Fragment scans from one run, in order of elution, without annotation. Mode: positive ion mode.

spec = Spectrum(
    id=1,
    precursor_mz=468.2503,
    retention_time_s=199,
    mz_values=[468.2508, 466.2159, 412.2996, 346.1722, 345.1682, 344.1740, 343.1670, 285.1613, 271.1422, 270.1316, 269.1357, 249.1134, 226.1433, 225.1294, 220.0395, 212.1230, 211.1279, 180.0994],
    intensity_values=[64.9, 7.3, 5.1, 6.6, 20.0, 100.0, 12.8, 22.5, 6.1, 5.9, 7.5, 5.0, 7.9, 7.1, 4.5, 5.5, 7.0, 4.6]
)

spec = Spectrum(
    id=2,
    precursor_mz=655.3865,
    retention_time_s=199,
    mz_values=[652.8489, 569.3029, 548.5914, 544.4888, 437.2336, 405.1460, 376.1990, 341.1474, 338.1075, 337.1032, 336.8341, 213.0575, 193.0622, 177.1165, 135.0725, 134.0264, 133.0879, 89.0601],
    intensity_values=[13.6, 14.4, 15.9, 14.4, 15.2, 14.4, 13.3, 31.8, 67.8, 100.0, 13.6, 13.3, 13.3, 40.5, 14.8, 15.9, 39.8, 35.2]
)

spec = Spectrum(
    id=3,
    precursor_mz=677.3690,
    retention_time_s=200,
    mz_values=[677.3649, 675.3682, 674.8876, 674.3503, 666.8701, 666.3752, 652.8564, 569.3141, 481.2648, 470.2674, 419.2281, 365.1427, 340.9731, 337.1120, 305.1553, 177.1163, 133.0854, 89.0590],
    intensity_values=[100.0, 15.3, 23.8, 8.8, 14.9, 20.9, 9.2, 6.7, 14.5, 6.0, 6.6, 7.9, 5.5, 6.3, 6.1, 9.2, 39.7, 22.8]
)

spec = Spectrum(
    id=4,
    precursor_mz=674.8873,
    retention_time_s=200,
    mz_values=[674.8809, 666.8770, 666.3791, 663.9087, 655.3696, 590.1860, 535.8351, 448.2564, 437.2443, 426.2474, 393.2167, 365.1398, 350.1906, 349.1813, 287.1385, 177.1151, 133.0841, 89.0596],
    intensity_values=[72.1, 27.5, 65.6, 18.6, 17.8, 14.6, 15.4, 19.4, 27.1, 15.4, 21.5, 18.6, 17.0, 14.6, 28.3, 36.0, 100.0, 97.6]
)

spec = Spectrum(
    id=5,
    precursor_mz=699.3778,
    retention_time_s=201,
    mz_values=[699.3769, 697.3945, 697.2994, 696.8871, 696.4390, 696.3707, 689.3836, 688.8901, 688.3874, 643.9984, 635.3145, 393.2161, 366.1534, 331.1756, 305.1456, 189.0478, 133.0871, 89.0605],
    intensity_values=[100.0, 20.9, 3.6, 19.3, 4.9, 19.7, 3.9, 14.3, 24.5, 3.6, 3.9, 9.4, 3.5, 5.1, 3.5, 3.3, 9.1, 8.9]
)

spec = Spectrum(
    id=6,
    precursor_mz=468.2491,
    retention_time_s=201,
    mz_values=[468.2495, 466.2400, 453.2321, 417.2409, 346.1858, 345.1764, 344.1741, 343.1666, 286.1636, 285.1622, 283.1477, 271.1411, 270.1356, 253.1413, 224.1335, 212.1329, 211.1256, 198.0632],
    intensity_values=[65.6, 7.9, 5.7, 6.4, 7.1, 26.2, 100.0, 31.1, 8.3, 40.7, 7.5, 8.0, 7.1, 5.4, 6.5, 5.6, 12.6, 8.0]
)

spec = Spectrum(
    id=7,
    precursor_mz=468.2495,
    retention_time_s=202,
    mz_values=[468.2513, 466.2281, 465.1373, 345.1799, 344.1735, 343.1616, 321.1293, 286.1633, 285.1599, 271.1377, 270.1165, 269.1299, 225.1380, 212.1293, 211.1193, 197.1095, 156.0774, 89.0594],
    intensity_values=[100.0, 2.9, 2.8, 11.3, 52.6, 9.2, 2.8, 4.7, 28.9, 4.6, 3.4, 4.8, 4.8, 9.4, 6.6, 3.3, 3.0, 3.6]
)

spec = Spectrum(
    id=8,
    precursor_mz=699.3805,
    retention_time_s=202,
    mz_values=[699.3790, 697.3801, 696.8942, 696.3681, 696.3200, 690.8936, 689.3914, 688.8857, 688.3914, 666.8724, 525.2820, 481.2643, 437.2402, 349.1754, 283.1822, 177.1113, 173.0838, 89.0599],
    intensity_values=[100.0, 19.4, 35.3, 23.4, 8.2, 8.6, 13.0, 20.3, 29.9, 7.2, 9.9, 8.7, 8.4, 7.8, 8.1, 8.6, 8.1, 20.5]
)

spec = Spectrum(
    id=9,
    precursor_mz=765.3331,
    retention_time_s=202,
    mz_values=[765.3336, 762.9111, 687.2672, 643.2703, 642.2686, 521.1959, 520.2026, 519.2000, 475.1743, 473.1941, 443.1836, 407.1576, 398.9717, 385.1760, 343.1640, 297.1541, 257.1239, 225.1359],
    intensity_values=[50.0, 3.5, 4.0, 7.1, 3.9, 4.9, 23.0, 100.0, 3.3, 6.8, 3.4, 4.5, 3.3, 15.1, 6.2, 3.5, 4.0, 4.5]
)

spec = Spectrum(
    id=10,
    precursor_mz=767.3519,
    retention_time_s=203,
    mz_values=[767.3509, 765.4218, 765.3361, 763.4423, 643.2761, 642.2670, 521.2036, 520.2040, 519.1986, 519.1081, 501.1999, 386.1843, 385.1780, 356.1408, 343.1664, 301.1530, 225.1397, 107.0475],
    intensity_values=[64.1, 11.0, 71.5, 3.1, 5.5, 9.6, 10.5, 35.8, 100.0, 3.7, 6.2, 5.3, 7.6, 2.7, 9.9, 2.7, 4.9, 2.5]
)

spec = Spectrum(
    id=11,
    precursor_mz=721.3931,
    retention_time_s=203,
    mz_values=[721.3896, 719.4091, 718.9106, 718.8842, 718.3854, 718.3302, 711.4017, 710.9605, 710.8997, 710.3968, 525.3013, 476.2104, 475.2067, 343.1613, 309.1891, 177.1108, 133.0842, 89.0596],
    intensity_values=[100.0, 21.4, 22.8, 22.2, 14.4, 4.1, 4.5, 4.7, 14.0, 16.6, 6.3, 4.7, 36.8, 8.2, 4.1, 4.6, 4.9, 11.9]
)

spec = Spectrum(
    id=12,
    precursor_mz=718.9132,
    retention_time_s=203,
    mz_values=[711.9068, 711.3995, 710.9095, 710.4034, 707.9277, 598.2789, 482.2485, 475.2074, 438.2449, 437.2312, 343.1629, 305.1503, 287.1557, 210.1184, 177.1134, 133.0865, 111.0445, 89.0592],
    intensity_values=[19.8, 22.4, 61.2, 70.0, 36.9, 20.9, 20.2, 100.0, 20.9, 21.3, 30.0, 35.7, 19.0, 23.2, 51.3, 50.6, 26.2, 30.0]
)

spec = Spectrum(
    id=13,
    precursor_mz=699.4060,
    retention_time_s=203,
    mz_values=[697.4069, 696.9104, 696.3649, 688.3867, 644.0300, 483.7547, 405.1346, 393.2034, 338.1020, 317.2014, 283.1689, 269.9686, 239.1587, 217.1193, 203.1451, 177.1136, 133.0876, 89.0603],
    intensity_values=[40.0, 70.9, 25.8, 52.9, 32.9, 29.7, 29.0, 25.2, 25.2, 23.9, 35.5, 26.4, 24.5, 24.5, 25.2, 82.6, 89.0, 100.0]
)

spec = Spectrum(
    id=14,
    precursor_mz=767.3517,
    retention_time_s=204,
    mz_values=[767.3502, 765.4191, 765.3326, 643.2672, 642.2616, 641.2540, 522.2059, 521.2103, 520.1995, 519.1976, 501.1884, 473.1926, 385.1785, 343.1659, 283.1487, 225.1363, 210.1149, 164.0710],
    intensity_values=[47.9, 6.8, 28.1, 5.4, 7.1, 2.4, 2.4, 8.9, 35.1, 100.0, 5.9, 2.6, 8.3, 10.5, 4.3, 3.1, 2.3, 2.9]
)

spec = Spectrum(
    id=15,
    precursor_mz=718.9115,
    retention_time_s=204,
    mz_values=[718.9022, 716.9470, 716.9042, 711.4186, 710.9016, 710.3984, 708.4219, 707.9281, 597.2740, 591.3425, 475.2115, 419.2283, 415.1970, 343.1686, 239.1471, 177.1102, 133.0876, 89.0593],
    intensity_values=[92.9, 28.6, 24.3, 36.7, 22.4, 100.0, 27.1, 34.3, 26.7, 28.1, 71.4, 20.5, 30.5, 32.4, 25.2, 22.9, 53.3, 63.3]
)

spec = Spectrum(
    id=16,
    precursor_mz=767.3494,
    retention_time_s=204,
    mz_values=[767.3497, 765.4063, 765.3355, 765.2450, 763.9249, 643.2717, 642.2685, 642.2410, 522.2109, 521.2054, 520.2006, 520.1459, 519.1986, 501.1856, 385.1783, 344.1703, 343.1665, 164.0712],
    intensity_values=[70.5, 7.2, 30.7, 2.3, 2.2, 4.6, 3.8, 2.7, 2.3, 6.2, 19.7, 3.5, 100.0, 3.9, 6.3, 2.2, 5.6, 4.3]
)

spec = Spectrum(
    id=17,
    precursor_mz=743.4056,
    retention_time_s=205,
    mz_values=[743.4071, 741.4254, 740.9179, 740.3997, 733.4172, 732.9103, 732.4128, 524.2416, 482.2580, 481.2629, 463.2430, 437.2395, 433.1717, 349.1860, 261.1322, 177.1157, 133.0865, 89.0580],
    intensity_values=[100.0, 18.2, 21.3, 11.7, 5.4, 14.6, 26.9, 3.7, 5.1, 5.8, 3.8, 7.2, 5.1, 3.8, 4.9, 6.4, 7.5, 11.8]
)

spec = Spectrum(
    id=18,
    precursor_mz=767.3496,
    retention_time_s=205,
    mz_values=[767.3505, 765.4203, 765.3361, 763.9354, 644.2759, 643.2813, 642.2683, 521.2007, 520.1991, 519.1964, 501.1845, 473.1902, 386.1816, 385.1736, 343.1649, 226.1423, 211.1232, 164.0708],
    intensity_values=[77.3, 13.7, 30.4, 3.1, 2.7, 4.3, 5.0, 7.9, 26.2, 100.0, 6.2, 2.5, 3.7, 9.0, 13.1, 2.7, 2.2, 3.7]
)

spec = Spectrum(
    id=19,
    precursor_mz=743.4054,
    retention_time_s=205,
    mz_values=[743.4131, 741.8554, 741.4222, 740.9241, 740.8452, 740.4014, 733.4237, 732.9136, 732.4160, 525.2790, 481.2395, 437.2109, 404.2285, 337.1096, 287.1481, 215.0749, 133.0887, 89.0586],
    intensity_values=[100.0, 10.3, 35.4, 31.3, 8.0, 24.5, 13.1, 29.8, 18.1, 11.2, 7.7, 8.0, 9.6, 7.5, 7.3, 7.2, 15.1, 10.7]
)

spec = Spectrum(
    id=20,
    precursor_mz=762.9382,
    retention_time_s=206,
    mz_values=[762.9445, 760.9642, 760.4597, 754.9235, 754.4332, 751.9452, 643.2737, 642.2787, 521.2025, 520.2031, 519.1959, 501.1948, 473.1938, 385.1726, 343.1644, 305.1553, 177.1176, 89.0604],
    intensity_values=[19.0, 4.4, 3.7, 10.3, 9.2, 5.3, 3.7, 4.1, 4.4, 19.6, 100.0, 5.2, 3.8, 9.7, 15.0, 3.4, 4.6, 5.1]
)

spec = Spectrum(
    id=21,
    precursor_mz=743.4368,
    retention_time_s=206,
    mz_values=[741.9304, 741.4323, 740.9146, 740.3813, 732.9180, 732.4174, 613.3266, 525.2833, 459.2668, 433.1362, 361.0305, 327.2038, 285.1818, 272.1515, 207.0584, 177.1118, 133.0852, 89.0601],
    intensity_values=[46.1, 80.0, 96.9, 56.9, 58.4, 100.0, 31.5, 29.2, 30.0, 37.7, 36.1, 40.0, 27.7, 30.8, 30.0, 52.3, 34.6, 80.0]
)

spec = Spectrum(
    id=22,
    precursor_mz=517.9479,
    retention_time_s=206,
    mz_values=[517.9471, 516.2896, 516.1424, 515.9386, 510.6127, 482.2599, 481.2727, 437.2322, 407.0551, 393.2080, 381.1372, 352.1895, 274.1013, 265.1360, 180.1032, 177.1173, 149.0591, 133.0862],
    intensity_values=[100.0, 24.7, 7.8, 42.8, 10.4, 17.7, 8.8, 8.0, 7.4, 13.1, 10.4, 8.4, 8.8, 8.4, 8.6, 12.4, 7.6, 18.7]
)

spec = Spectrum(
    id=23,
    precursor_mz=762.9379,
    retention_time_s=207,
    mz_values=[762.9339, 760.9615, 760.4514, 755.9257, 754.9277, 754.4290, 752.4525, 751.9487, 642.2630, 520.2031, 519.1967, 501.1930, 385.1765, 343.1660, 225.1386, 177.1112, 133.0849, 89.0594],
    intensity_values=[16.6, 4.1, 3.8, 3.5, 9.4, 15.7, 4.1, 6.0, 4.3, 19.3, 100.0, 5.0, 9.4, 15.0, 3.4, 6.1, 7.1, 5.5]
)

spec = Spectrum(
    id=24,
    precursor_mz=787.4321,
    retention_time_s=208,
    mz_values=[787.4351, 785.4501, 784.9495, 784.4247, 777.4406, 776.9466, 776.4428, 741.0201, 481.2192, 426.0379, 393.2139, 349.1788, 216.0235, 177.1138, 169.1181, 168.0362, 133.0845, 89.0603],
    intensity_values=[100.0, 37.3, 62.4, 34.8, 8.4, 24.9, 8.7, 11.3, 8.0, 6.8, 8.9, 6.6, 6.3, 17.2, 7.0, 12.0, 16.2, 7.5]
)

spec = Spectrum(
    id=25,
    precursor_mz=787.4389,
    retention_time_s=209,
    mz_values=[787.4316, 785.9335, 785.4553, 785.3885, 784.9582, 784.4250, 784.3687, 783.4608, 777.4511, 776.9394, 776.4522, 774.9646, 349.1795, 277.0981, 195.1327, 133.0885, 89.0607, 87.0395],
    intensity_values=[100.0, 8.7, 19.3, 10.7, 53.2, 6.9, 7.4, 5.6, 5.5, 19.4, 7.8, 5.9, 9.2, 6.7, 5.5, 16.4, 5.3, 8.5]
)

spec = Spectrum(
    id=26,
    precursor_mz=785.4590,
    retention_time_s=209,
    mz_values=[776.9413, 776.4541, 599.6610, 569.3226, 525.2830, 481.2120, 463.2660, 405.0241, 351.1643, 283.1801, 239.1497, 238.0811, 210.1180, 178.1140, 177.1199, 168.0408, 133.0849, 89.0609],
    intensity_values=[58.5, 49.6, 36.6, 36.6, 36.6, 35.0, 30.1, 34.2, 29.3, 42.3, 36.6, 29.3, 42.3, 30.1, 83.7, 52.1, 100.0, 56.1]
)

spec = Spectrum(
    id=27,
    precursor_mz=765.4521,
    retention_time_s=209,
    mz_values=[754.4516, 643.2711, 642.2759, 521.2033, 520.2020, 519.1956, 501.1905, 473.1944, 385.1806, 347.0048, 344.1648, 343.1639, 283.1437, 225.1355, 89.0612],
    intensity_values=[2.2, 8.3, 3.8, 3.6, 34.4, 100.0, 4.2, 2.1, 7.2, 2.1, 3.1, 14.8, 2.1, 2.3, 2.5]
)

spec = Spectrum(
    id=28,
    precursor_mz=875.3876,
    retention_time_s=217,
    mz_values=[875.3868, 872.3660, 841.6018, 800.4882, 781.2959, 772.6768, 737.3053, 669.8303, 644.0200, 567.1964, 554.5651, 493.1502, 441.0729, 418.1282, 411.1602, 373.0896, 292.0135, 263.9941],
    intensity_values=[100.0, 12.0, 8.5, 9.1, 8.5, 8.5, 8.8, 9.1, 10.0, 10.5, 8.3, 9.4, 8.8, 10.5, 8.3, 11.7, 10.3, 9.7]
)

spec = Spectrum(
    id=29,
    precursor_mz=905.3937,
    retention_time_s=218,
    mz_values=[905.3931, 889.3835, 884.4041, 868.2621, 789.4747, 767.3305, 630.2276, 620.7069, 612.2136, 611.2226, 598.2228, 597.2206, 591.3145, 541.2118, 489.1985, 489.1656, 475.1754, 231.0925],
    intensity_values=[100.0, 3.7, 2.8, 2.5, 2.3, 3.3, 2.3, 2.4, 2.5, 2.8, 5.1, 8.8, 2.6, 2.3, 2.8, 2.3, 2.7, 2.6]
)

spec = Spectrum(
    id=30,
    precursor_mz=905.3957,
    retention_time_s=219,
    mz_values=[905.3946, 903.3830, 890.3751, 768.3454, 767.3196, 749.3232, 680.2621, 612.2330, 611.2432, 597.2250, 582.2004, 550.9786, 493.2145, 489.1989, 429.2334, 397.1249, 254.1358, 133.0860],
    intensity_values=[100.0, 2.3, 1.2, 1.1, 2.8, 1.8, 1.5, 1.3, 1.9, 6.1, 1.2, 1.2, 1.7, 1.7, 1.3, 1.1, 1.4, 1.1]
)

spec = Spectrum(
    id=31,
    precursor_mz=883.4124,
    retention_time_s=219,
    mz_values=[883.4205, 620.2649, 619.2416, 618.2533, 617.2483, 494.2145, 493.2040, 440.1901, 439.1901, 422.1682, 324.0948, 323.0917, 315.1312, 308.0727, 291.0692, 263.0686, 256.0598, 201.0582],
    intensity_values=[61.0, 10.1, 9.0, 9.0, 44.1, 11.0, 9.2, 17.8, 42.1, 29.7, 12.2, 100.0, 9.5, 10.6, 10.4, 8.8, 12.2, 12.2]
)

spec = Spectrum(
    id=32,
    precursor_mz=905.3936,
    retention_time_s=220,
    mz_values=[905.3936, 903.3846, 901.3808, 765.3028, 755.2329, 700.8148, 678.6059, 651.7628, 597.2159, 579.2060, 575.1977, 489.2051, 488.6796, 439.1338, 409.1143, 352.0950, 346.1606, 325.1499],
    intensity_values=[100.0, 15.5, 4.2, 4.0, 4.5, 4.6, 4.5, 4.0, 5.0, 3.9, 3.7, 4.2, 4.5, 4.2, 4.5, 5.2, 3.9, 4.2]
)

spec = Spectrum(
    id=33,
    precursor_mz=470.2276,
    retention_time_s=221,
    mz_values=[470.2288, 468.2972, 468.2502, 468.2108, 468.1714, 399.1250, 347.1113, 346.1481, 345.1465, 344.1689, 331.6665, 317.1496, 286.1635, 285.1565, 284.1353, 213.1040, 196.1243, 156.0792],
    intensity_values=[22.7, 6.5, 7.7, 8.7, 6.5, 7.7, 15.5, 25.0, 100.0, 16.8, 5.6, 8.7, 9.8, 10.5, 5.5, 10.2, 6.0, 5.5]
)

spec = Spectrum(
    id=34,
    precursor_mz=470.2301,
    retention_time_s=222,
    mz_values=[470.2290, 468.3135, 468.2522, 468.2057, 348.1185, 347.1048, 346.1483, 345.1450, 344.1743, 329.0929, 317.1499, 285.1647, 285.1223, 284.1293, 281.1250, 269.1263, 227.1221, 164.0696],
    intensity_values=[36.6, 4.6, 13.0, 8.4, 5.6, 34.9, 20.0, 100.0, 10.1, 4.7, 6.6, 8.3, 4.8, 8.6, 4.7, 5.2, 4.4, 4.5]
)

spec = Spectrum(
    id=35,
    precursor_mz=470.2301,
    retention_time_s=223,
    mz_values=[470.2300, 468.3321, 468.2414, 453.2179, 347.1566, 347.1006, 346.1486, 345.1465, 344.1756, 337.1098, 337.0681, 285.1631, 271.1420, 263.1170, 223.0278, 203.9594, 156.0780, 147.1224],
    intensity_values=[53.5, 8.8, 22.6, 8.8, 6.9, 18.4, 7.6, 100.0, 29.2, 7.2, 7.6, 7.5, 5.9, 6.0, 6.6, 5.9, 6.9, 6.8]
)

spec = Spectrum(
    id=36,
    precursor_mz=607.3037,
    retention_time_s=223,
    mz_values=[591.3077, 484.2345, 482.2539, 466.2317, 465.2252, 463.2013, 365.1307, 347.1605, 318.1570, 317.1479, 317.1078, 316.1407, 303.1725, 301.1534, 287.1448, 183.1203, 180.1040, 161.1216],
    intensity_values=[12.5, 15.6, 14.3, 16.5, 17.4, 13.1, 14.0, 28.3, 14.3, 100.0, 14.6, 12.5, 19.6, 13.4, 18.1, 16.8, 45.2, 12.2]
)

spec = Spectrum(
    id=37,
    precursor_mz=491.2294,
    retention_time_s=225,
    mz_values=[491.2267, 489.2969, 466.2352, 462.1815, 373.2640, 368.1459, 367.1461, 366.1462, 349.1320, 320.1422, 306.1213, 278.1071, 255.1122, 219.1131, 213.1671, 201.1001, 192.1002, 140.0654],
    intensity_values=[35.0, 3.9, 3.2, 4.2, 3.2, 9.5, 29.0, 100.0, 3.8, 5.3, 6.0, 3.7, 3.1, 3.3, 3.5, 3.1, 3.8, 4.6]
)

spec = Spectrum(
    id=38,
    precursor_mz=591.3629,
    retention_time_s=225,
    mz_values=[467.2397, 466.2330, 345.1722, 344.1695, 343.1658, 211.1248, 164.0705],
    intensity_values=[4.6, 5.0, 2.6, 22.1, 100.0, 2.3, 3.7]
)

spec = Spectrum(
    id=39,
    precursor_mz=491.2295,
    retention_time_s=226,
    mz_values=[491.2318, 489.2316, 472.2253, 445.2449, 429.1349, 417.0734, 407.0539, 372.2610, 367.1486, 366.1441, 366.0876, 348.1352, 323.1740, 320.1372, 306.1226, 292.1471, 147.0425, 140.0727],
    intensity_values=[32.4, 6.0, 6.6, 6.0, 7.2, 5.6, 9.5, 6.5, 29.5, 100.0, 7.5, 11.2, 14.1, 6.6, 7.3, 9.4, 6.5, 7.0]
)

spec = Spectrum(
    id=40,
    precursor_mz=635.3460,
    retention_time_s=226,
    mz_values=[635.3398, 633.2612, 590.3144, 589.3030, 511.2690, 510.2591, 466.2621, 466.2235, 465.2250, 464.2237, 388.1960, 387.1942, 358.1506, 343.1630, 333.1824, 300.1419, 299.1385, 287.1424],
    intensity_values=[46.1, 17.2, 22.1, 33.8, 27.9, 26.6, 22.1, 23.0, 52.0, 14.3, 39.0, 100.0, 17.9, 18.2, 20.5, 21.1, 20.1, 16.6]
)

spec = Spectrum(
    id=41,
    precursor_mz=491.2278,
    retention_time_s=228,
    mz_values=[491.2343, 489.3343, 368.1531, 367.1467, 366.1475, 366.1087, 353.0173, 348.1349, 320.1333, 277.1255, 249.0984, 215.9781, 204.0629, 203.0824, 201.1065, 180.0996, 173.0711, 167.0221],
    intensity_values=[21.2, 4.2, 7.2, 20.2, 100.0, 13.4, 5.7, 7.9, 4.9, 5.3, 6.3, 5.1, 9.6, 4.7, 5.7, 9.6, 6.3, 4.5]
)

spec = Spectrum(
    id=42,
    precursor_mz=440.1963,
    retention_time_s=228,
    mz_values=[438.1555, 437.3478, 422.1548, 396.1951, 380.1254, 323.0838, 316.0534, 304.1386, 287.1318, 285.1218, 202.0769, 190.0451, 190.0123, 178.0584, 177.0568, 149.0652, 145.0308, 90.9795],
    intensity_values=[9.4, 7.4, 7.8, 8.1, 7.1, 12.2, 7.4, 9.4, 8.3, 11.7, 9.0, 9.7, 7.6, 15.4, 100.0, 8.3, 37.3, 7.4]
)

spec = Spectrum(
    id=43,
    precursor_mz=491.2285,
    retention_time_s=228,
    mz_values=[491.2352, 489.2069, 409.1118, 405.0865, 369.1371, 368.1554, 367.1480, 366.1450, 366.0858, 355.2633, 348.1360, 323.1429, 322.1484, 310.1288, 279.1426, 227.0916, 204.0600, 180.1031],
    intensity_values=[20.8, 10.8, 5.9, 5.0, 5.3, 5.6, 27.8, 100.0, 6.1, 5.9, 16.4, 8.0, 5.3, 7.1, 8.0, 8.0, 6.2, 11.1]
)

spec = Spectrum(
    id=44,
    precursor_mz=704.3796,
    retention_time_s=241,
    mz_values=[592.3248, 592.2284, 591.3191, 589.2975, 565.0988, 502.7977, 459.2111, 409.1803, 373.2862, 344.1740, 343.1661, 304.1365, 288.8973, 286.8730, 283.1451, 218.0924, 180.1025, 164.0721],
    intensity_values=[23.5, 11.3, 52.2, 17.4, 8.7, 9.7, 16.1, 14.3, 9.0, 30.4, 100.0, 9.7, 10.2, 9.0, 10.7, 9.0, 10.5, 9.7]
)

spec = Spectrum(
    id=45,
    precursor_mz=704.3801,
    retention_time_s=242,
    mz_values=[643.9805, 593.3157, 592.3171, 591.3120, 591.2340, 554.2300, 483.8483, 468.2482, 467.2453, 466.2173, 425.0688, 353.1581, 344.1718, 343.1674, 291.1773, 164.0731, 164.0195, 116.0702],
    intensity_values=[6.0, 6.8, 23.6, 38.1, 6.4, 7.9, 5.5, 7.2, 11.1, 6.0, 8.9, 5.7, 22.1, 100.0, 7.0, 7.9, 5.5, 5.9]
)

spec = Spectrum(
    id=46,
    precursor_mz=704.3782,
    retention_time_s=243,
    mz_values=[702.3578, 683.2507, 682.1945, 644.0165, 592.3234, 591.3186, 590.3095, 486.0285, 467.2444, 458.2064, 449.2404, 395.1580, 344.1696, 343.1650, 303.1745, 299.1390, 279.1407, 271.1212],
    intensity_values=[7.9, 7.9, 6.6, 11.6, 23.4, 65.7, 8.1, 6.2, 17.2, 13.3, 7.1, 11.2, 26.2, 100.0, 7.5, 7.3, 7.9, 5.8]
)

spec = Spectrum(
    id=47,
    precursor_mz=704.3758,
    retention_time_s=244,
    mz_values=[669.1677, 663.9565, 644.0043, 593.3121, 592.3346, 591.3246, 491.1923, 467.2373, 419.7268, 399.2016, 346.1888, 344.1713, 343.1654, 301.0736, 281.1632, 251.7700, 125.0279, 114.0992],
    intensity_values=[7.4, 7.4, 23.0, 8.8, 26.4, 100.0, 7.7, 9.3, 7.0, 11.8, 8.8, 27.4, 73.5, 9.1, 7.9, 8.6, 7.2, 7.2]
)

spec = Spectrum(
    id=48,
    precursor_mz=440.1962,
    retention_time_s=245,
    mz_values=[437.7385, 407.3272, 399.6533, 375.1349, 338.2552, 327.3622, 326.1114, 325.1006, 295.0696, 278.0609, 258.1796, 234.0649, 178.0612, 177.0545, 149.0634, 145.0281, 144.0822, 117.0743],
    intensity_values=[4.9, 4.8, 4.8, 4.8, 4.9, 5.6, 8.2, 14.7, 5.6, 5.9, 4.8, 4.8, 7.4, 100.0, 4.9, 32.8, 4.6, 8.6]
)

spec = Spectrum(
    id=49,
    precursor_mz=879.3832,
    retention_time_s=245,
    mz_values=[879.3898, 877.4331, 703.3222, 690.9018, 615.2458, 440.1942, 439.1735, 367.1372, 351.0855, 325.1087, 308.1021, 291.1293, 279.1095, 265.1502, 265.0871, 248.1307, 177.0543, 145.0276],
    intensity_values=[100.0, 22.4, 24.9, 11.3, 19.3, 11.6, 19.9, 13.0, 45.3, 59.1, 15.5, 56.9, 11.9, 52.5, 12.7, 11.9, 82.9, 16.0]
)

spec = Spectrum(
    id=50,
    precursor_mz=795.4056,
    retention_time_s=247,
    mz_values=[793.3632, 791.3521, 746.3233, 541.1122, 494.2418, 493.2342, 491.2258, 400.2283, 396.1690, 368.1607, 366.1487, 337.1048, 323.1447, 309.0984, 303.1641, 291.1721, 180.1018, 166.0874],
    intensity_values=[18.0, 19.7, 16.3, 15.6, 11.8, 21.4, 17.3, 13.1, 12.1, 19.7, 23.9, 12.1, 13.5, 11.8, 23.2, 27.0, 100.0, 34.9]
)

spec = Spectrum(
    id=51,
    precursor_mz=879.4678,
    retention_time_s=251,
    mz_values=[879.4692, 877.4492, 877.3834, 632.3133, 631.3134, 629.3064, 508.2396, 507.2451, 506.2303, 462.2451, 434.2179, 373.2734, 355.2621, 343.1460, 182.0139, 177.0566, 134.0968, 134.0375],
    intensity_values=[100.0, 12.2, 6.7, 15.9, 61.0, 8.8, 27.9, 13.3, 11.0, 6.7, 11.9, 7.8, 11.0, 6.3, 6.2, 6.3, 6.3, 5.8]
)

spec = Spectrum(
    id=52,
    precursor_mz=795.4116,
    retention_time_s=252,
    mz_values=[795.4012, 632.1927, 594.3315, 494.2490, 493.2444, 492.2194, 443.0644, 369.1759, 368.1548, 366.1417, 308.9661, 303.1638, 291.1668, 203.0788, 181.1075, 180.1022, 166.0868, 124.0776],
    intensity_values=[7.7, 7.9, 8.1, 7.9, 13.0, 11.6, 7.7, 10.0, 12.0, 8.8, 7.5, 26.5, 9.8, 8.1, 17.9, 100.0, 15.9, 11.0]
)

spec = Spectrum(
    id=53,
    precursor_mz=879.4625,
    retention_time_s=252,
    mz_values=[879.4689, 877.4664, 632.3158, 631.3135, 517.1597, 509.2524, 508.2526, 507.2394, 506.2418, 450.2368, 448.2265, 435.2126, 434.2062, 433.1878, 376.2100, 345.1759, 257.0332, 177.0527],
    intensity_values=[100.0, 12.7, 34.5, 81.6, 8.2, 6.8, 26.5, 16.2, 9.6, 8.9, 9.7, 14.0, 11.5, 6.0, 10.5, 6.9, 6.0, 11.1]
)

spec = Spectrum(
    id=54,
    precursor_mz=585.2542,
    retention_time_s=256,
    mz_values=[466.2290, 465.2253, 464.2161, 463.2107, 462.2059, 421.2371, 405.2072, 404.2017, 360.2074, 348.2068, 347.1955, 346.1893, 344.1755, 343.1668, 333.1849, 332.1751, 331.1674, 330.1644],
    intensity_values=[15.4, 62.8, 100.0, 34.2, 39.0, 25.9, 21.0, 22.2, 13.5, 18.9, 18.2, 54.7, 41.5, 31.3, 23.5, 14.6, 20.0, 15.7]
)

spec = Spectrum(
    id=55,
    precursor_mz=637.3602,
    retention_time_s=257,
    mz_values=[635.3381, 617.3372, 492.2572, 368.1632, 367.1660, 358.1472, 348.1988, 347.1980, 345.1801, 344.1711, 343.1639, 327.1677, 301.1561, 299.1374, 285.1591, 222.1125, 220.0987, 180.0977],
    intensity_values=[22.8, 17.5, 41.6, 22.8, 76.1, 15.0, 26.1, 62.8, 41.4, 36.5, 27.7, 21.5, 43.4, 14.2, 15.9, 100.0, 30.1, 21.0]
)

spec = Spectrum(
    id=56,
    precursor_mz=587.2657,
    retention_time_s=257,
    mz_values=[585.2711, 466.2370, 465.2262, 464.2200, 463.2112, 462.2047, 421.2364, 406.2089, 392.1989, 348.2054, 347.1891, 346.1912, 345.1892, 344.1715, 343.1662, 333.1828, 331.1744, 164.0735],
    intensity_values=[7.8, 11.5, 25.8, 30.4, 16.8, 13.7, 7.0, 8.1, 5.7, 5.1, 5.0, 18.6, 4.8, 18.4, 100.0, 9.9, 7.5, 6.2]
)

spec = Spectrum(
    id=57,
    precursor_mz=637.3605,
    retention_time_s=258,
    mz_values=[635.3413, 617.3299, 387.1946, 367.1671, 348.2028, 347.1975, 347.1548, 345.1804, 344.1729, 327.1711, 301.1521, 291.1676, 224.1253, 223.1171, 222.1135, 206.1172, 180.1016, 162.0909],
    intensity_values=[10.4, 15.3, 8.4, 8.4, 21.4, 100.0, 9.1, 21.5, 10.1, 17.0, 13.5, 10.0, 7.5, 22.2, 84.4, 13.0, 10.0, 9.1]
)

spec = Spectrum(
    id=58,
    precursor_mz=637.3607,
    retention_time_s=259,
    mz_values=[635.3522, 634.3563, 589.2976, 511.2850, 387.1933, 367.1819, 348.2045, 347.1957, 345.1790, 344.1711, 301.1571, 224.1287, 223.1121, 222.1129, 220.0954, 166.0870, 164.1048, 162.0895],
    intensity_values=[11.8, 8.5, 13.4, 9.6, 18.0, 14.5, 43.5, 100.0, 25.5, 12.3, 17.2, 10.0, 7.9, 64.3, 12.8, 10.5, 8.4, 8.5]
)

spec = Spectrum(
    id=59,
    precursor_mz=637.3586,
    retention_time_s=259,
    mz_values=[635.3386, 635.2554, 634.3534, 511.2637, 387.1876, 348.1943, 347.1964, 345.1839, 344.1737, 327.1777, 303.1737, 301.1505, 299.1377, 291.1513, 223.1174, 222.1130, 206.1195, 180.1026],
    intensity_values=[13.3, 7.0, 10.0, 6.7, 7.6, 12.2, 100.0, 20.5, 12.9, 8.4, 10.8, 16.0, 8.3, 8.1, 27.7, 87.5, 15.0, 18.8]
)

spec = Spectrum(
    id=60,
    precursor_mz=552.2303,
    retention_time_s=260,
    mz_values=[538.4176, 531.2001, 530.2219, 529.2135, 512.2051, 511.2046, 495.1975, 494.2035, 493.2005, 449.2553, 432.2545, 431.2472, 414.2408, 413.2381, 397.2377, 396.2354, 395.2269, 347.1803],
    intensity_values=[7.8, 8.9, 30.0, 100.0, 9.2, 56.0, 7.8, 11.7, 32.4, 10.3, 9.9, 45.2, 16.5, 48.8, 8.0, 15.4, 37.6, 7.6]
)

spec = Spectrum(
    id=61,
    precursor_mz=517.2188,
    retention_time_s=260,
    mz_values=[517.2230, 499.2647, 489.2134, 488.1671, 487.1929, 447.2900, 439.1852, 409.1390, 400.1281, 399.3308, 394.8546, 386.0849, 217.0799, 189.0996, 182.1148, 160.9482, 142.9403, 111.1170],
    intensity_values=[71.3, 10.0, 11.5, 10.6, 10.6, 15.3, 10.9, 10.3, 9.0, 11.8, 10.6, 9.3, 10.0, 8.7, 11.8, 18.7, 100.0, 11.8]
)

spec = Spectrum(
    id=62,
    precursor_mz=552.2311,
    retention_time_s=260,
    mz_values=[552.2274, 531.2181, 530.2190, 529.2142, 512.1935, 511.2024, 494.2010, 493.1944, 449.2571, 432.2500, 431.2498, 414.2379, 413.2372, 396.2273, 395.2250, 251.0975, 201.1648, 163.1479],
    intensity_values=[7.3, 8.0, 34.2, 100.0, 6.6, 31.8, 7.5, 23.2, 8.5, 6.2, 28.9, 16.8, 55.9, 4.6, 22.5, 6.2, 5.2, 8.1]
)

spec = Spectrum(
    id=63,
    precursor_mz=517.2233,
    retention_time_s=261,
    mz_values=[517.2194, 514.4113, 485.1880, 435.2560, 344.7609, 301.1679, 281.1603, 227.1144, 209.0988, 195.1148, 180.1058, 175.1526, 162.9453, 145.1042, 144.9372, 143.9383, 142.9394, 128.0522],
    intensity_values=[88.0, 4.9, 4.7, 7.0, 8.0, 4.9, 5.3, 4.7, 4.7, 4.7, 5.1, 5.5, 6.1, 6.5, 4.9, 4.9, 100.0, 5.9]
)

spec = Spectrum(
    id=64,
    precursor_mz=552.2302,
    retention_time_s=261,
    mz_values=[552.2376, 531.2181, 530.2177, 529.2159, 512.2173, 511.2025, 511.1345, 494.2044, 493.1891, 432.2518, 431.2494, 414.2399, 413.2365, 396.2325, 395.2252, 269.1055, 215.1777, 201.1665],
    intensity_values=[4.7, 8.8, 33.9, 100.0, 10.8, 34.1, 4.6, 7.4, 21.4, 6.8, 35.3, 20.4, 59.5, 5.7, 19.3, 5.2, 4.4, 4.6]
)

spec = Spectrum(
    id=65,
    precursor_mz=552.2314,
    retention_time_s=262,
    mz_values=[531.2167, 530.2194, 529.2155, 513.2016, 512.2055, 511.2030, 494.2095, 493.1941, 449.2588, 432.2568, 431.2483, 415.2461, 414.2397, 413.2369, 396.2327, 395.2275, 349.0608, 269.1127],
    intensity_values=[7.5, 23.7, 100.0, 3.5, 7.5, 27.5, 4.3, 23.9, 4.7, 3.5, 17.5, 4.1, 9.1, 53.2, 3.1, 20.9, 3.4, 3.2]
)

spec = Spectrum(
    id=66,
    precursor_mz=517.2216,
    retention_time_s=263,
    mz_values=[517.2158, 515.3693, 500.5008, 457.2006, 438.2765, 436.2557, 381.3013, 357.2770, 339.2731, 339.1327, 337.1075, 318.1314, 273.0882, 225.1307, 187.1076, 160.9505, 142.9381, 130.0677],
    intensity_values=[64.7, 6.0, 5.5, 4.8, 5.6, 5.6, 6.8, 10.7, 4.8, 5.1, 6.3, 5.3, 6.8, 4.9, 5.6, 28.3, 100.0, 4.9]
)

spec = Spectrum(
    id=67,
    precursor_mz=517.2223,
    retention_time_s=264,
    mz_values=[517.2249, 515.2006, 514.3869, 514.3135, 483.1266, 452.6766, 436.1518, 419.2599, 357.2923, 263.1094, 209.1001, 203.1792, 166.0858, 160.9495, 149.1297, 144.9365, 142.9395, 124.0744],
    intensity_values=[49.2, 3.8, 5.3, 4.1, 5.0, 3.9, 3.7, 3.9, 4.7, 3.9, 4.8, 4.4, 4.2, 8.0, 5.7, 4.6, 100.0, 4.1]
)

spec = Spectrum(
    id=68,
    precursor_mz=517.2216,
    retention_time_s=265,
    mz_values=[517.2288, 447.2382, 386.6502, 363.1836, 358.2896, 357.2738, 338.1238, 294.0694, 269.1693, 204.1435, 175.1246, 160.9488, 144.9328, 142.9380, 137.0967, 137.0579, 109.1012, 86.0942],
    intensity_values=[54.1, 4.9, 3.9, 5.1, 3.9, 5.1, 3.9, 3.9, 4.6, 3.9, 4.2, 8.8, 6.9, 100.0, 3.9, 5.9, 4.3, 5.4]
)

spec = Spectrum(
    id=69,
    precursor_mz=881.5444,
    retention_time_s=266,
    mz_values=[879.4857, 879.4460, 878.4642, 877.4398, 783.5723, 632.3248, 440.2026, 410.2993, 409.2940, 409.2495, 391.2778, 374.2788, 373.2763, 356.2659, 355.2669, 241.1983, 175.1486, 159.1180],
    intensity_values=[10.5, 11.2, 8.2, 7.9, 9.1, 9.3, 8.2, 9.4, 84.9, 8.8, 7.8, 33.9, 100.0, 26.8, 81.8, 8.2, 7.9, 15.0]
)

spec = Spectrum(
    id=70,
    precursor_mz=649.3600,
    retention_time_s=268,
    mz_values=[524.2782, 492.2513, 466.2343, 368.1662, 367.1692, 360.2070, 359.1943, 343.1656, 338.1032, 337.1059, 327.1667, 302.1605, 301.1571, 237.1345, 236.1271, 235.1176, 220.0985, 204.1009],
    intensity_values=[10.9, 8.1, 10.8, 10.7, 46.4, 17.2, 63.1, 14.5, 19.8, 100.0, 10.1, 8.6, 49.2, 11.4, 43.2, 7.7, 12.5, 38.2]
)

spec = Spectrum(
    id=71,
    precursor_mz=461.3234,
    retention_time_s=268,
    mz_values=[425.2638, 418.0259, 391.0090, 377.6808, 352.3476, 331.1441, 302.1817, 301.1288, 287.2435, 276.1774, 226.1408, 213.1669, 206.9700, 177.0510, 166.0853, 159.1138, 121.0958, 120.0852],
    intensity_values=[56.0, 56.0, 52.0, 58.0, 60.0, 58.0, 58.0, 60.0, 52.0, 56.0, 52.0, 64.0, 100.0, 50.0, 50.0, 50.0, 66.0, 60.0]
)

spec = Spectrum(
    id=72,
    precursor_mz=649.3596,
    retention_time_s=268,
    mz_values=[646.0231, 524.2908, 492.2558, 368.1717, 367.1664, 360.1983, 359.1968, 338.1064, 337.1053, 327.1769, 302.1570, 301.1543, 291.1733, 283.1440, 237.1317, 205.1071, 204.1004, 166.0883],
    intensity_values=[6.5, 11.5, 18.4, 10.5, 30.6, 22.3, 88.7, 20.3, 100.0, 14.8, 14.0, 60.7, 7.9, 6.2, 7.6, 7.5, 13.5, 6.2]
)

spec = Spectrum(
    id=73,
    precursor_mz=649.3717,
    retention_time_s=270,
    mz_values=[541.0998, 517.3320, 402.0062, 399.2037, 367.1672, 360.1982, 359.1984, 338.1030, 337.1053, 327.1649, 303.1623, 302.1625, 301.1527, 262.8611, 259.1924, 221.1046, 204.1040, 142.9388],
    intensity_values=[5.8, 5.7, 5.8, 9.4, 24.8, 5.7, 36.2, 15.2, 100.0, 5.7, 7.1, 15.2, 26.1, 5.7, 5.4, 6.8, 12.0, 8.0]
)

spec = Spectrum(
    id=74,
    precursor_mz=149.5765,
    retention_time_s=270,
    mz_values=[145.9844, 134.9503, 132.0050, 125.0065, 105.0328, 93.0698],
    intensity_values=[35.7, 37.5, 46.4, 33.9, 100.0, 50.0]
)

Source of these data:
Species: Homo sapiens
Instrument: impact
Study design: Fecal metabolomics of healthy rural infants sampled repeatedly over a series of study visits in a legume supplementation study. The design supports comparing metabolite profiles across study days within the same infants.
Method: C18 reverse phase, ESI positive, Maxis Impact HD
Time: day 2
Extract: ethanol-water (9:1)
Material: feces
Clinical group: healthy
Project: Malawi Legume Study
Keywords: Stool, metabolomics
